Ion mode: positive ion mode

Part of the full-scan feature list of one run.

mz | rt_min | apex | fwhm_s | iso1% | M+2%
619.585 | 16.77 | 5.1e1 | 6 | - | -
614.553 | 16.77 | 4.6e1 | 9 | - | -
674.652 | 16.77 | 4.6e1 | 7 | - | -
672.629 | 16.77 | 4.6e1 | 10 | 49 | -
617.583 | 16.77 | 3.6e1 | 5 | - | -
443.338 | 16.77 | 2.4e1 | 5 | - | -
326.878 | 16.77 | 1.8e1 | 8 | - | -
493.436 | 16.77 | 1.3e1 | 4 | - | -
548.509 | 16.78 | 6.0e1 | 16 | - | -
522.502 | 16.78 | 5.1e1 | 4 | 53 | -
688.649 | 16.78 | 4.7e1 | 7 | - | -
651.650 | 16.78 | 4.5e1 | 4 | - | -
628.582 | 16.78 | 4.3e1 | 8 | - | -
508.485 | 16.78 | 4.2e1 | 15 | - | -
520.485 | 16.78 | 3.8e1 | 3 | - | -
586.531 | 16.78 | 3.4e1 | 3 | - | -
487.353 | 16.78 | 3.3e1 | 7 | - | -
494.462 | 16.78 | 3.0e1 | 3 | - | -
701.674 | 16.78 | 1.9e1 | 7 | - | -
143.069 | 16.78 | 1.9e1 | 5 | - | -
170.092 | 16.78 | 1.2e1 | 3 | - | -
149.021 | 16.78 | 1.1e1 | 5 | - | -
574.530 | 16.79 | 6.0e1 | 8 | - | -
541.551 | 16.79 | 2.3e1 | 4 | - | -
385.279 | 16.79 | 1.9e1 | 4 | - | -
666.812 | 16.79 | 1.7e1 | 5 | - | -
136.023 | 16.79 | 1.3e1 | 2 | - | -
479.433 | 16.79 | 1.3e1 | 3 | - | -
637.630 | 16.79 | 3.8e1 | 13 | - | -
482.457 | 16.79 | 3.0e1 | 9 | - | -
684.616 | 16.79 | 2.9e1 | 4 | - | -
519.469 | 16.79 | 1.7e1 | 5 | - | -
450.394 | 16.79 | 1.5e1 | 3 | - | -
593.573 | 16.80 | 5.2e1 | 6 | - | -
539.533 | 16.80 | 3.8e1 | 8 | - | -
615.544 | 16.80 | 3.7e1 | 5 | - | -
685.635 | 16.80 | 1.7e1 | 5 | - | -
186.144 | 16.80 | 1.6e1 | 5 | - | -
243.947 | 16.80 | 1.4e1 | 5 | - | -
664.665 | 16.81 | 6.0e1 | 8 | - | -
